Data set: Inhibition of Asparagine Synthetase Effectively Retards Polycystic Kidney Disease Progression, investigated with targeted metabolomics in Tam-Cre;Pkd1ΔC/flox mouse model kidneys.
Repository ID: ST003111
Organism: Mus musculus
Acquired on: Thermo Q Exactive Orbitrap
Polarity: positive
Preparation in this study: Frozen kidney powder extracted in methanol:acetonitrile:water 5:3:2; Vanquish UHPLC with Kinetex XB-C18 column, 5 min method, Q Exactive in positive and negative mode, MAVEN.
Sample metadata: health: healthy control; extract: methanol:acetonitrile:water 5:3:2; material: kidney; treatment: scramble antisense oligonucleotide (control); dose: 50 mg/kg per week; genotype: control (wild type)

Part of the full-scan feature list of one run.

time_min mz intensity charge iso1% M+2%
3.83 114.022 3.1e5 - - -
3.83 96.011 3.0e5 - - -
3.83 172.991 2.7e5 - - -
3.83 429.715 2.6e5 - - -
3.83 431.766 2.5e5 - - -
3.83 421.765 2.4e5 - - -
3.83 123.040 2.3e5 - - -
3.83 343.286 1.2e6 - - -
3.83 178.991 1.1e6 - - -
3.83 337.595 1.0e6 1 26 -
3.83 274.625 7.0e5 - - -
3.83 125.964 5.4e5 - - -
3.83 125.536 4.3e5 - - -
3.83 193.504 4.3e5 - - -
3.83 119.516 4.2e5 - - -
3.83 418.251 4.1e5 - - -
3.83 77.001 3.6e5 - - -
3.83 279.647 2.6e5 - - -
3.83 174.128 1.9e5 - - -
3.83 105.520 1.3e6 - - -
3.83 494.324 5.1e5 - - -
3.83 259.620 4.8e5 - - -
3.83 191.001 4.4e5 - - -
3.83 166.991 3.5e5 - - -
3.83 110.542 2.8e5 - - -
3.83 199.949 2.0e5 - - -
3.84 117.530 5.1e5 - - -
3.84 99.055 3.4e5 - - -
3.84 202.509 2.9e5 - - -
3.84 420.277 1.7e5 - - -
3.84 354.932 1.6e5 - - -
3.84 249.593 2.4e5 - - -
3.84 119.026 2.3e5 - - -
3.85 206.020 3.6e5 - - -
3.85 505.749 1.8e5 - - -
3.85 90.526 2.0e6 - - -
3.85 203.081 3.4e5 - - -
3.85 154.986 3.1e5 - - -
3.85 271.227 1.5e5 - - -
3.85 417.740 1.2e5 - - -
